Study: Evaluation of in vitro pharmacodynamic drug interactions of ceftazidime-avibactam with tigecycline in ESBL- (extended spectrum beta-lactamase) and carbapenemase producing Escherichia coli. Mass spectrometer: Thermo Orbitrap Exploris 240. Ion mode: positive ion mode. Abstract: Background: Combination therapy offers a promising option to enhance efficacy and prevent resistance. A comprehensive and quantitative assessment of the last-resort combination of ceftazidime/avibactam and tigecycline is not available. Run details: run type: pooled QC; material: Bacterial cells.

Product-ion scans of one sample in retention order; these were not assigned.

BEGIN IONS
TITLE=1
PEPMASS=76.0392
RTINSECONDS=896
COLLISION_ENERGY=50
61.109 39
76.039 100
END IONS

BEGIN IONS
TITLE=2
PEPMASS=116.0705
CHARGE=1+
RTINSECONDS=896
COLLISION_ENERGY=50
70.065 100
116.071 21
END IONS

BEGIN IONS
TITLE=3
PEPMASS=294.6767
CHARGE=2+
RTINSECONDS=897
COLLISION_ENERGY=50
84.081 56
109.841 9
228.397 41
228.429 100
403.677 8
499.608 9
END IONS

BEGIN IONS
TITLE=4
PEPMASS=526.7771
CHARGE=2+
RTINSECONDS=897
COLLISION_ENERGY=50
129.103 13
219.984 12
228.418 100
321.074 12
349.774 14
376.850 12
565.822 13
809.412 14
END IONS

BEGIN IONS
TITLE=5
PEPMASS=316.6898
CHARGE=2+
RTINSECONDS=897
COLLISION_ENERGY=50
70.065 30
72.081 28
84.075 26
84.080 100
86.096 31
93.131 19
134.294 18
146.057 19
200.478 22
228.408 93
241.131 31
381.504 18
442.468 21
513.490 20
END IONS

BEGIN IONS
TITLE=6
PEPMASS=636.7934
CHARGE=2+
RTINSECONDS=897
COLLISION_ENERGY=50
168.083 13
171.077 19
192.529 13
219.885 15
227.729 14
228.418 100
404.173 15
542.257 15
713.630 17
END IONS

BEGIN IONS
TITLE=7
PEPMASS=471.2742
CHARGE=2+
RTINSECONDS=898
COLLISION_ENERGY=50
110.072 37
129.102 14
228.418 100
313.863 11
366.505 11
END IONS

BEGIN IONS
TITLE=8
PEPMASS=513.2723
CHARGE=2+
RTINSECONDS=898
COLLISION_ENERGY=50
127.087 28
129.102 95
226.116 16
228.401 90
228.433 100
244.164 21
283.691 17
769.376 27
917.331 18
END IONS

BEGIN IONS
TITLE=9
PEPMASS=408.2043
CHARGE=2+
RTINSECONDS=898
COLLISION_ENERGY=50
91.492 8
113.541 8
226.125 8
228.417 100
END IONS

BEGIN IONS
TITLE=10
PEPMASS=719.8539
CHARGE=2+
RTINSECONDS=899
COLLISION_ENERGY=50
170.583 12
171.076 28
182.669 15
213.924 12
228.319 15
228.425 23
248.023 14
446.227 15
634.804 26
719.853 100
984.429 17
END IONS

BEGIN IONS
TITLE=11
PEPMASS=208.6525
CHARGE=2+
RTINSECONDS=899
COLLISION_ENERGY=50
57.009 13
63.874 13
70.065 62
82.143 14
84.044 27
84.080 100
84.700 13
105.716 13
106.532 13
154.009 13
168.949 16
228.400 41
228.433 60
310.310 14
END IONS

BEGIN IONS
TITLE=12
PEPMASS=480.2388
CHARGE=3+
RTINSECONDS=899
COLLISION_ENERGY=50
228.410 100
236.349 53
291.566 66
342.795 61
405.143 56
881.788 62
END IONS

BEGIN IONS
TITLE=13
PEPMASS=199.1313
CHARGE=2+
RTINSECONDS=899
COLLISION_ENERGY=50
50.374 12
69.070 32
74.096 15
84.081 64
86.096 100
102.956 15
110.071 57
112.699 14
156.077 43
228.417 96
240.297 13
281.594 14
END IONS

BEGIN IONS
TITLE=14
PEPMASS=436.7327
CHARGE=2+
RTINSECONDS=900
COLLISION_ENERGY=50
101.071 17
129.102 100
143.081 17
152.620 15
175.119 21
203.975 14
228.417 100
331.209 44
372.705 37
446.235 44
534.623 14
572.243 21
631.354 24
712.859 14
END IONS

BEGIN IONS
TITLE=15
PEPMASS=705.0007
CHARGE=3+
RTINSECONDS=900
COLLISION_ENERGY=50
228.424 100
237.434 29
683.337 64
683.654 39
END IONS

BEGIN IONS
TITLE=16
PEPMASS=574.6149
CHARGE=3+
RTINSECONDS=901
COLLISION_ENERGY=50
228.417 100
270.681 16
775.869 18
END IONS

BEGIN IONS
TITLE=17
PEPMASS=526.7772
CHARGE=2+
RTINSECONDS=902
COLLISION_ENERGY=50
110.072 16
228.411 100
482.585 19
504.301 18
END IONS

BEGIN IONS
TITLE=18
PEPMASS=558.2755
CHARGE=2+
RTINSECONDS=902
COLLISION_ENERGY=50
129.102 17
143.083 12
149.278 12
228.418 100
372.704 16
437.356 13
461.041 15
550.125 15
END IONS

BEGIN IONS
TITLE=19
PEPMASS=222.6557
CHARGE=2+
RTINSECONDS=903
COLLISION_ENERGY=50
60.393 6
70.065 22
75.427 7
86.096 15
159.722 6
175.120 8
209.884 8
228.418 100
END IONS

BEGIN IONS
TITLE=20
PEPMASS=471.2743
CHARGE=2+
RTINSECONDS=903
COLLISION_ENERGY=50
110.072 37
129.103 32
173.128 35
184.837 19
228.428 100
233.537 19
322.763 21
331.818 19
END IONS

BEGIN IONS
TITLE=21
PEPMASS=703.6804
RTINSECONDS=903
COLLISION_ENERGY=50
86.060 100
115.087 74
153.959 64
478.347 76
END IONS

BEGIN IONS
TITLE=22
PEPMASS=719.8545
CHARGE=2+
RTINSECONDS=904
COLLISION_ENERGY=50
175.269 5
179.286 4
201.467 5
226.726 5
228.418 100
433.927 5
440.848 6
475.298 5
719.847 7
1237.897 5
END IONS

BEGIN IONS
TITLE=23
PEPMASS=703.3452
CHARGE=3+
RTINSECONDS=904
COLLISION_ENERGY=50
196.119 12
228.411 100
242.987 12
703.341 28
1009.933 13
1365.113 13
END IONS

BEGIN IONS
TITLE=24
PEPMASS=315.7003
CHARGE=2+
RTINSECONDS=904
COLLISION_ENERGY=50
70.065 12
72.081 30
84.081 100
92.789 6
105.116 6
171.071 6
175.119 8
225.116 6
228.401 34
228.434 40
241.013 6
378.712 6
502.299 10
613.631 7
END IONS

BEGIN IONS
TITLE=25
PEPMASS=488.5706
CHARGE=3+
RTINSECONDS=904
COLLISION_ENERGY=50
200.638 4
210.373 4
218.839 5
228.417 100
248.639 4
504.732 4
582.315 5
END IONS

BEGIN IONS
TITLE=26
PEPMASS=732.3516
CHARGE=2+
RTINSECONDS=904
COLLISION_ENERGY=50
228.397 34
228.429 100
231.822 13
303.679 11
732.360 46
1271.188 14
END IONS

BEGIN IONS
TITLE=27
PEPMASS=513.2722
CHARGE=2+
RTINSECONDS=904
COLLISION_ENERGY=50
109.947 15
141.102 15
228.401 85
228.433 100
236.287 15
785.416 15
END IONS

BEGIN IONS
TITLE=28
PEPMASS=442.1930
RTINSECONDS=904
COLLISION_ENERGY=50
70.065 100
84.081 50
110.071 99
150.076 48
215.910 52
312.971 50
333.157 49
END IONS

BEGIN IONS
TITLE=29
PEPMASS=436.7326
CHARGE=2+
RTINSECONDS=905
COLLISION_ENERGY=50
101.071 29
101.864 17
121.302 15
129.102 61
143.081 15
146.165 13
155.141 14
203.580 12
228.417 100
331.211 23
333.596 12
446.236 23
681.772 16
END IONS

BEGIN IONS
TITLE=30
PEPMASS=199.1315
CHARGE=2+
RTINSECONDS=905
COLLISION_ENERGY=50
69.070 22
72.858 16
74.096 21
84.081 83
86.096 100
110.071 85
134.578 16
156.077 51
228.410 54
310.936 21
END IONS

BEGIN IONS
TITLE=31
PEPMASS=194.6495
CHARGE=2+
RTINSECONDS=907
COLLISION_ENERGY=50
51.361 6
52.998 6
54.680 6
71.630 6
77.331 7
84.081 100
86.096 18
90.658 7
118.861 7
130.086 7
147.113 16
221.895 6
228.401 23
228.433 27
END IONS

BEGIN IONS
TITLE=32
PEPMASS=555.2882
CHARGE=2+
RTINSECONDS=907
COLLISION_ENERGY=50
151.776 30
228.385 51
228.435 100
356.557 35
434.689 33
END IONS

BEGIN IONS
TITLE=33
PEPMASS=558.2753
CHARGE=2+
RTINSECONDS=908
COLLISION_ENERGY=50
129.102 12
153.798 8
225.086 7
228.418 100
228.444 9
235.556 7
242.632 8
375.791 7
497.673 7
744.401 10
818.329 7
END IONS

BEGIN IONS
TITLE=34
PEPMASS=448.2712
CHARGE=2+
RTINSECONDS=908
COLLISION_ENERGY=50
161.963 15
228.417 100
246.656 14
END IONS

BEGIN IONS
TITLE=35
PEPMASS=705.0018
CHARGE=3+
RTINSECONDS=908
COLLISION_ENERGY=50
171.077 16
228.406 100
228.436 30
683.668 27
END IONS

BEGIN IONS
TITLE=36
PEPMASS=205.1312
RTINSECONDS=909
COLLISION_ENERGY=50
56.049 3
60.044 2
84.081 80
85.084 100
99.056 2
130.106 4
188.110 7
END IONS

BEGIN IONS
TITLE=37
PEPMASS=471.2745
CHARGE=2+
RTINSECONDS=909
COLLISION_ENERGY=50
99.555 8
110.071 14
129.102 16
152.953 9
173.126 9
228.409 100
228.440 19
261.402 9
271.568 8
433.104 8
551.917 9
END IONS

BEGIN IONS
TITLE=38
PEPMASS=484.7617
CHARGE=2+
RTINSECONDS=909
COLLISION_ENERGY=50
103.089 24
129.103 57
228.401 73
228.433 100
406.387 20
458.953 28
END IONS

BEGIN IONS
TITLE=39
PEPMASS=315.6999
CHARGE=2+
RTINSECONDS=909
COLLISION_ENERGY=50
70.065 16
72.076 6
72.081 33
73.058 6
84.081 100
128.444 5
129.102 11
134.985 6
175.119 10
228.406 60
228.438 18
248.649 7
502.300 7
END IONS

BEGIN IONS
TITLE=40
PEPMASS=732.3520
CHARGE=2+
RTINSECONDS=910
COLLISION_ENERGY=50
168.054 10
175.119 11
181.532 12
228.396 37
228.429 100
243.521 10
456.273 11
582.299 28
732.357 63
950.474 17
END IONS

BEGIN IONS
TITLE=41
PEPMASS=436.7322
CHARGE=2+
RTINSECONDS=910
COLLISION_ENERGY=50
105.973 6
129.103 8
228.418 100
304.398 6
378.065 7
466.729 7
572.243 7
END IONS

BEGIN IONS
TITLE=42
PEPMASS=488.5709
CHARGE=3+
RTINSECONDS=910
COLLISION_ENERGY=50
152.034 8
217.543 7
228.417 100
533.269 9
639.821 9
950.438 10
END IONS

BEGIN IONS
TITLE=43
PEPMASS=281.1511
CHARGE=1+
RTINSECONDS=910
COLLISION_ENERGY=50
70.065 26
84.081 26
122.082 26
134.081 100
END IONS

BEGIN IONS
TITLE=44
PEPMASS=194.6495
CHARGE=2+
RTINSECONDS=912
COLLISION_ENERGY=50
52.281 3
70.065 4
84.081 100
86.096 41
129.103 11
130.086 9
135.043 4
139.854 4
147.113 9
228.398 12
228.430 26
END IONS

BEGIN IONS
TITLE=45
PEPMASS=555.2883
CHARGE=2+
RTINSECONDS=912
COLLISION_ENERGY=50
127.087 20
129.102 19
194.620 15
226.154 21
228.410 100
244.167 21
465.997 15
555.286 18
641.302 30
668.348 19
781.396 28
838.433 20
END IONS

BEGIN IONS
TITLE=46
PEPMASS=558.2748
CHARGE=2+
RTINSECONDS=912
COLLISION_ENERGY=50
129.102 21
145.061 14
169.895 11
175.693 10
228.417 100
250.100 11
367.086 11
414.763 14
570.486 12
END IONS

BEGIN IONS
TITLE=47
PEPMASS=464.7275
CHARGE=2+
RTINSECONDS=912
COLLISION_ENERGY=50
129.103 24
130.346 15
141.066 15
159.076 15
212.764 15
228.402 100
228.434 78
269.523 12
284.686 15
371.698 14
497.451 14
END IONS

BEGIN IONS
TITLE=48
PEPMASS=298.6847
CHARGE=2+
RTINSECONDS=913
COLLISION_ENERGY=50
70.065 100
88.809 13
134.618 16
184.575 13
228.411 93
233.699 13
267.851 12
300.442 13
544.625 12
END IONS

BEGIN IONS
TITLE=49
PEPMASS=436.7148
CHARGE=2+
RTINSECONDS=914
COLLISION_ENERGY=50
94.810 14
97.284 14
129.102 27
203.018 13
228.408 100
END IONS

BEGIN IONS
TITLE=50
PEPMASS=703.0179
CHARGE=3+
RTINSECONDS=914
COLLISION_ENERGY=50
171.076 31
226.082 22
228.401 98
228.433 100
291.255 21
453.998 22
571.812 19
703.014 27
2092.215 23
END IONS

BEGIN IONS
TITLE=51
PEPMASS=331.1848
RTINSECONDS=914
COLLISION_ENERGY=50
70.065 100
82.065 90
84.044 69
84.081 61
86.096 61
100.075 52
128.071 95
END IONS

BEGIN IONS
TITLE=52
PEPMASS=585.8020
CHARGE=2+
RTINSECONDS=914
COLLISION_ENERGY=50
129.103 21
139.553 19
152.569 20
175.575 20
185.712 16
187.885 18
228.417 100
228.482 16
497.542 17
523.170 20
END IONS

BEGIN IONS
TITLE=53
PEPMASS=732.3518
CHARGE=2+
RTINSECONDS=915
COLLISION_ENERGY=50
165.074 13
171.077 24
175.119 23
228.424 57
274.035 12
582.300 32
639.816 14
669.985 12
732.356 100
739.064 14
742.701 14
780.417 14
950.464 19
1261.545 14
END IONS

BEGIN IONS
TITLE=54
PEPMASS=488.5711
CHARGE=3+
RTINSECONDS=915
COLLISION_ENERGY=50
181.063 9
228.395 9
228.418 100
463.878 10
550.034 10
639.807 15
673.772 10
1203.902 11
END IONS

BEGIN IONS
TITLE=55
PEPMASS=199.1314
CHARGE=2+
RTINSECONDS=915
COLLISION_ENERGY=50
70.065 20
74.097 19
84.081 100
86.096 21
92.614 13
97.308 12
101.042 12
110.071 47
113.669 13
143.689 13
156.076 26
228.401 44
228.433 45
296.823 12
END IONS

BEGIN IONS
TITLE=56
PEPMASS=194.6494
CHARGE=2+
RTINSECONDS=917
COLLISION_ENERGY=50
62.643 3
68.184 3
80.893 4
84.081 100
86.096 52
111.580 3
129.102 14
130.086 7
147.113 4
228.400 11
228.433 15
END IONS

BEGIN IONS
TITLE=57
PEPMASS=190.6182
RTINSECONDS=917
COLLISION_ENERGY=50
56.050 12
84.081 100
110.071 56
156.077 30
END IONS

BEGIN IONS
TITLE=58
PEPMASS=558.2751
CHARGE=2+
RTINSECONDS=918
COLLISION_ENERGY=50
127.277 13
129.102 20
187.786 13
228.417 100
253.356 14
331.209 24
372.705 14
END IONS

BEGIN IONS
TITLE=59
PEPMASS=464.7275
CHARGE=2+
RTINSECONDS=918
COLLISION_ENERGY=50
119.871 6
130.745 5
138.552 5
188.015 5
228.394 11
228.424 100
231.061 5
631.738 5
876.497 6
END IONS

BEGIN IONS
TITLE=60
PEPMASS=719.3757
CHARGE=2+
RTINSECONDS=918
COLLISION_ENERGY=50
228.406 100
228.436 38
599.880 28
840.546 25
END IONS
